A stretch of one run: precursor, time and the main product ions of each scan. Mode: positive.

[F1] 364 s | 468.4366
102.058 14
123.087 6
199.127 5
311.282 52
312.288 16
328.311 12
368.345 100
369.346 28
370.351 5
411.317 5
453.331 29
454.335 10
466.330 5
468.438 38

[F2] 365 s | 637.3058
147.090 9
239.030 5
295.095 2
337.013 33
338.018 4
393.079 35
394.083 6
469.113 7
525.177 38
526.181 12
581.242 100
582.245 34
583.249 7
637.306 28

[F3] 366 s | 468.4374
102.058 13
107.053 7
109.069 9
123.087 9
147.090 6
311.282 73
312.287 15
328.309 14
368.343 100
369.349 27
370.355 6
453.330 30
454.336 6
468.438 43

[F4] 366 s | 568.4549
95.052 3
102.058 9
123.087 7
284.277 4
311.282 25
312.281 5
312.312 4
368.342 100
369.346 31
370.343 3
394.359 6
565.444 5
566.431 3
568.457 28

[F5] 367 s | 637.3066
147.091 7
239.030 4
295.094 2
337.013 30
338.014 4
393.079 36
394.082 6
469.114 8
525.178 46
526.180 12
581.242 100
582.245 36
583.250 7
637.304 29

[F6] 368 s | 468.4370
81.033 6
102.060 15
109.069 7
111.086 6
121.071 6
123.086 8
219.190 9
311.283 64
312.284 30
328.312 18
329.314 10
368.342 100
369.345 27
468.436 52

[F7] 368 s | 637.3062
147.091 16
337.014 39
338.017 10
393.078 46
469.111 13
525.178 51
526.180 18
552.269 37
553.272 13
561.242 12
581.241 100
582.245 34
635.295 21
637.303 27

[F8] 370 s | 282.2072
93.026 3
106.033 3
134.068 94
135.073 8
170.074 4
210.108 11
211.117 14
224.125 5
247.228 2
282.208 100

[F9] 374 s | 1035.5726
259.154 21
260.159 18
489.205 14
561.266 19
593.275 38
594.275 12
694.370 13
969.571 38
970.584 30
971.587 12
1002.574 66
1003.578 39
1004.584 14
1035.572 100

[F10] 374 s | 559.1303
223.045 3
225.041 5
226.028 3
227.020 3
284.998 3
299.058 4
301.049 5
355.057 4
356.058 6
357.060 9
359.051 3
520.304 3
557.343 3
559.128 100

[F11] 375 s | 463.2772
112.055 1
131.016 2
131.059 1
191.083 1
355.215 38
356.220 10
357.220 1
373.228 1
461.306 1
463.277 100

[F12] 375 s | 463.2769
131.018 1
355.214 40
356.218 10
357.224 1
373.226 2
461.302 1
463.277 100

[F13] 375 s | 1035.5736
259.153 23
260.156 15
489.205 16
545.275 11
561.267 29
593.274 32
594.276 11
969.579 39
970.578 32
971.586 13
1002.571 71
1003.583 48
1004.578 15
1035.573 100

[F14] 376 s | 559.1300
109.070 5
225.029 9
261.168 5
286.998 6
299.046 7
301.039 12
356.060 6
357.060 8
556.395 7
557.431 8
559.129 100

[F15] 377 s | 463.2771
121.072 1
131.018 1
355.215 37
356.218 9
357.224 1
373.229 1
374.230 1
461.352 1
463.277 100

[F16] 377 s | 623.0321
289.931 5
331.942 10
351.950 6
393.964 17
413.970 12
415.966 10
455.981 15
457.977 5
475.991 21
477.985 35
540.004 82
541.007 9
558.015 26
623.032 100

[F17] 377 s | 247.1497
107.028 10
124.057 100
148.062 33
165.090 5

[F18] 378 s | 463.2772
107.052 1
131.017 1
168.038 1
355.215 39
356.217 10
357.225 2
373.230 3
461.327 1
463.277 100

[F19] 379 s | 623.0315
289.930 6
331.944 10
351.949 7
393.963 19
413.970 13
415.966 11
455.982 15
457.977 7
475.989 18
477.985 34
540.004 87
541.005 9
558.015 29
623.031 100

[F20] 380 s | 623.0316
289.929 8
331.943 12
351.950 9
393.962 22
413.970 12
415.965 11
455.983 20
457.979 6
475.989 22
477.985 37
540.004 92
541.006 10
558.015 31
623.032 100

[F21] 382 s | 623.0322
289.931 5
331.942 12
351.951 7
393.963 21
413.969 13
415.965 12
455.982 18
457.978 5
475.990 19
477.985 32
540.004 89
541.007 9
558.015 30
623.032 100

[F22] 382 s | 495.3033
147.089 1
168.041 1
203.155 1
273.090 1
355.214 26
356.217 8
357.223 1
373.217 1
463.271 2
477.339 2
493.215 1
493.288 4
493.325 8
495.304 100

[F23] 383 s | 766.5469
109.070 2
121.070 2
135.090 2
184.051 4
313.261 2
406.318 2
591.492 3
623.484 2
624.373 14
625.369 5
626.397 2
763.516 4
764.506 2
766.547 100

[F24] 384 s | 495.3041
121.068 2
135.087 1
139.011 2
211.124 1
221.097 2
355.216 35
356.217 10
381.290 2
463.277 1
477.329 3
493.285 5
493.322 14
493.383 2
495.305 100

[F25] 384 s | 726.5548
98.026 15
145.074 14
159.092 20
245.210 38
257.210 74
258.213 17
272.245 24
274.238 100
275.222 80
276.228 18
292.250 36
528.478 38
546.487 54
547.488 21

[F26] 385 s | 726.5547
145.073 42
159.092 19
184.050 19
245.209 48
257.211 52
258.215 19
272.244 25
274.239 100
275.223 89
276.225 28
292.252 43
528.478 38
546.483 35
547.490 23

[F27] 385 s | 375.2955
157.078 19
182.084 10
195.095 29
207.096 18
209.113 34
211.125 16
223.128 18
234.122 16
235.130 65
236.137 10
249.146 62
250.154 77
251.160 44
375.296 100

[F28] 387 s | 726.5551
145.074 35
159.092 26
184.052 17
245.210 39
257.211 63
259.154 23
274.239 100
275.223 83
276.228 20
292.251 35
528.475 46
546.487 50
547.490 18
708.545 23

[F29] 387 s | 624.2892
393.963 3
455.982 2
475.989 2
477.985 5
540.004 12
545.252 4
558.015 4
605.275 3
622.028 100

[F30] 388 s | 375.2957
157.075 42
183.093 11
195.097 26
197.111 26
207.095 11
209.112 32
210.118 11
211.128 14
223.131 24
235.129 56
249.147 58
250.154 71
251.162 31
375.296 100

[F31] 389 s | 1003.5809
259.153 30
260.158 10
443.236 11
529.278 10
694.370 19
734.436 16
937.581 36
938.593 23
969.571 12
970.588 68
971.588 45
972.595 14
1001.570 11
1003.583 100

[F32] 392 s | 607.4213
145.002 13
177.031 86
178.035 11
355.059 5
460.222 10
461.227 11
462.233 5
505.221 5
547.268 100
548.270 40
549.271 5
575.269 5
579.292 5
607.419 5

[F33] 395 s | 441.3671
95.051 3
109.069 3
121.071 3
135.089 5
149.070 6
177.141 4
189.142 4
191.157 4
215.161 3
233.172 5
235.151 4
287.223 11
423.355 4
441.367 100

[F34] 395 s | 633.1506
223.044 6
225.025 4
286.994 8
299.045 5
301.044 7
355.059 9
356.059 8
357.059 18
358.058 5
361.019 5
630.275 6
630.408 7
631.423 3
633.151 100

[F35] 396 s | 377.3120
95.052 7
109.071 7
135.090 7
149.105 7
157.075 100
158.080 15
159.092 78
171.093 10
183.096 11
237.146 10
249.151 7
251.163 13
252.168 11
377.309 77

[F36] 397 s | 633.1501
223.045 10
224.046 6
284.998 6
285.997 5
286.995 7
299.047 6
355.061 8
356.062 6
357.056 16
358.059 5
361.016 6
630.281 13
631.437 7
633.149 100

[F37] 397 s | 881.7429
119.055 13
441.367 100
442.371 35
443.373 6
451.313 6
473.229 3
575.263 7
649.208 6
689.246 7
690.253 3
767.297 14
768.300 6
807.325 12
808.331 4

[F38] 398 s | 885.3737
119.055 27
441.367 100
442.370 50
443.373 9
575.265 22
576.267 7
649.212 12
689.247 14
690.253 7
767.294 27
768.297 12
807.324 18
808.326 11
885.374 50

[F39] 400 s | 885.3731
119.055 76
441.367 46
442.371 24
515.243 14
575.263 54
576.266 18
649.213 31
689.244 30
690.251 13
767.293 58
768.298 31
807.326 37
808.328 22
885.374 100

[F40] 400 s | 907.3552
437.187 3
439.353 4
473.356 3
548.277 3
575.263 6
576.265 6
661.301 6
662.308 3
886.565 3
903.567 6
904.575 9
905.495 4
905.590 6
907.355 100

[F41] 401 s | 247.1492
107.030 7
124.057 100
125.059 7
148.060 16
149.068 4
165.090 12

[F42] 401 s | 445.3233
95.050 8
121.069 8
133.072 6
135.089 12
149.069 19
150.073 9
287.189 8
385.299 95
386.302 30
424.359 11
427.349 11
442.368 24
443.371 10
445.323 100

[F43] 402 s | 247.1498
107.027 4
124.057 100
125.059 5
148.060 26
165.087 15
189.091 7

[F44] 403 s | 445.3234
135.088 13
145.074 8
147.089 15
149.108 8
157.076 7
287.187 9
381.341 7
385.299 100
386.302 32
427.349 15
428.350 9
442.363 17
443.371 10
445.322 83

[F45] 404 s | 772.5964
257.210 31
274.238 37
275.223 68
276.226 14
280.248 22
292.250 58
300.277 100
301.280 25
310.261 16
556.508 17
574.518 59
575.520 27
592.529 43
593.534 23

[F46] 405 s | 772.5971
247.224 14
257.211 30
274.238 36
275.222 58
280.250 14
292.250 58
300.277 100
301.279 21
310.261 15
556.507 17
574.518 46
575.520 22
592.530 40
593.532 14

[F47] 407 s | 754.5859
145.074 27
159.091 22
245.209 43
257.209 68
258.214 20
274.239 99
275.224 100
292.249 39
300.275 30
556.507 56
557.510 21
574.519 60
575.521 21
736.579 19

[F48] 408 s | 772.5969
184.052 15
257.210 20
274.238 25
275.223 61
280.249 17
292.250 58
300.276 100
301.280 20
310.263 13
556.508 12
574.516 47
575.521 22
592.527 35
593.533 15

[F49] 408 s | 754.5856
145.074 24
193.173 21
245.208 35
257.210 71
258.215 19
274.239 100
275.225 69
276.226 19
292.250 38
300.276 23
556.508 38
557.512 19
574.518 53
575.518 22

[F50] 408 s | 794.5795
125.067 1
135.089 1
184.050 7
185.054 1
313.266 1
411.341 1
423.346 1
573.487 1
759.532 1
790.579 1
791.543 3
792.492 2
792.584 2
794.579 100

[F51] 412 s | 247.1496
107.027 11
124.057 100
148.061 23
149.070 3
165.089 13
189.090 5

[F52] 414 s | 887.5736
473.227 5
487.247 4
515.244 26
516.246 9
547.273 8
548.266 3
575.264 92
576.268 35
577.277 6
825.538 3
869.560 7
870.563 5
885.561 100
887.572 78

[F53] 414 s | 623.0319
289.929 6
331.942 10
351.950 7
393.963 21
413.970 14
415.966 13
455.983 19
457.980 6
475.989 19
477.985 35
540.004 90
541.006 10
558.014 31
623.031 100

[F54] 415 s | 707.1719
223.044 8
283.034 3
284.994 5
299.050 8
301.046 8
355.059 9
356.060 10
357.058 14
358.056 5
359.021 5
360.021 6
361.019 7
373.090 5
707.171 100

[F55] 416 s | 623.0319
289.928 5
331.942 10
351.950 8
393.963 18
413.970 12
415.965 12
455.982 15
457.977 5
475.990 17
477.985 31
540.004 77
541.005 9
558.015 26
623.031 100

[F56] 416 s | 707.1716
223.046 7
225.040 5
227.021 5
284.995 6
286.994 5
299.051 7
300.051 5
301.049 6
355.059 12
356.063 11
357.058 18
359.016 5
361.020 7
707.171 100

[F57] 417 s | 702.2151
223.044 41
225.026 14
281.039 13
284.996 29
299.049 48
300.049 13
341.006 14
355.060 100
356.061 29
357.061 11
359.019 47
360.021 16
371.092 26
429.082 19

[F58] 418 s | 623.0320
289.929 5
331.942 10
351.950 7
393.964 17
413.969 11
415.966 11
455.982 16
457.979 4
475.990 16
477.985 30
540.004 78
541.006 9
558.014 23
623.032 100

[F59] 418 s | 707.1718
223.045 7
284.994 6
299.051 13
301.047 7
355.060 10
356.062 10
357.060 16
358.056 5
359.019 9
361.017 10
373.090 7
431.080 8
705.532 5
707.171 100

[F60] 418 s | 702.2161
223.045 27
224.044 13
225.027 14
284.996 35
299.048 51
300.048 14
355.060 100
356.061 27
357.061 18
359.018 47
360.018 14
371.094 15
372.090 11
429.080 20

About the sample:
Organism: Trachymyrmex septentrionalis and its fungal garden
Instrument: impact HD
This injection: extract: dichloromethane:methanol 2:1; material: fungus garden; latitude and longitude as deposited: 39.69 N, 74.55 W
Title: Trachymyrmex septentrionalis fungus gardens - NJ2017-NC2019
